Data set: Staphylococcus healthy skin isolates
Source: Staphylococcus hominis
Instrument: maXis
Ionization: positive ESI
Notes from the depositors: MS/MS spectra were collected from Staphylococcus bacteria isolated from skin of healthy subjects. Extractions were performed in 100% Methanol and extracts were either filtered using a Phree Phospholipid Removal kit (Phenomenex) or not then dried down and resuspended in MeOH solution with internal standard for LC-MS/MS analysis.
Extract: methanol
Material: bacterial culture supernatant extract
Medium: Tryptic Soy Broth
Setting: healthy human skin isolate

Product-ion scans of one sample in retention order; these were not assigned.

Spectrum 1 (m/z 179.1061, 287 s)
m/z  rel_int
84.083  8
179.108  100

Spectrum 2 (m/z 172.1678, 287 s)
m/z  rel_int
171.066  10
171.111  11
172.166  100
172.192  5

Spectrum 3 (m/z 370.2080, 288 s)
m/z  rel_int
132.100  23
188.040  18
206.053  10
211.133  11
212.141  9
229.154  100
230.160  12
273.131  56
301.127  30
302.132  20

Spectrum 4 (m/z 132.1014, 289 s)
m/z  rel_int
86.096  38
132.101  100

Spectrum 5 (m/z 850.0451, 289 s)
m/z  rel_int
175.994  10
244.125  10
245.934  10
429.934  10
502.530  10
675.972  21
676.989  12
808.001  100
808.992  18
850.042  29

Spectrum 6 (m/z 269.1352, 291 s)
m/z  rel_int
159.103  8
169.060  7
183.087  6
205.125  6
211.122  6
250.188  6
251.196  12
260.113  9
265.055  7
269.131  100

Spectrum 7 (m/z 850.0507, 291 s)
m/z  rel_int
229.150  6
236.958  6
451.945  6
655.941  6
675.964  13
676.989  8
807.846  8
807.997  100
809.012  25
850.051  27

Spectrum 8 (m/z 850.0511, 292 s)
m/z  rel_int
244.917  12
359.944  18
563.963  10
675.985  14
676.971  14
677.013  13
807.886  11
808.005  100
808.951  13
809.004  24

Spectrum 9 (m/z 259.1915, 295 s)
m/z  rel_int
119.077  13
145.100  11
187.147  17
195.008  7
195.168  10
198.134  15
235.081  11
240.277  9
257.253  7
259.190  100

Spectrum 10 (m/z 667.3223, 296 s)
m/z  rel_int
229.156  4
264.113  39
265.119  6
292.108  100
293.109  20

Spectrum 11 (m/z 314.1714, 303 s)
m/z  rel_int
185.118  16
245.137  10
273.151  14
279.127  22
281.169  14
291.998  9
297.192  12
301.112  26
312.119  18
314.168  100

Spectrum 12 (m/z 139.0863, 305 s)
m/z  rel_int
93.041  2
94.066  5
109.073  10
110.074  4
120.044  5
121.074  26
122.059  6
122.079  5
139.083  100
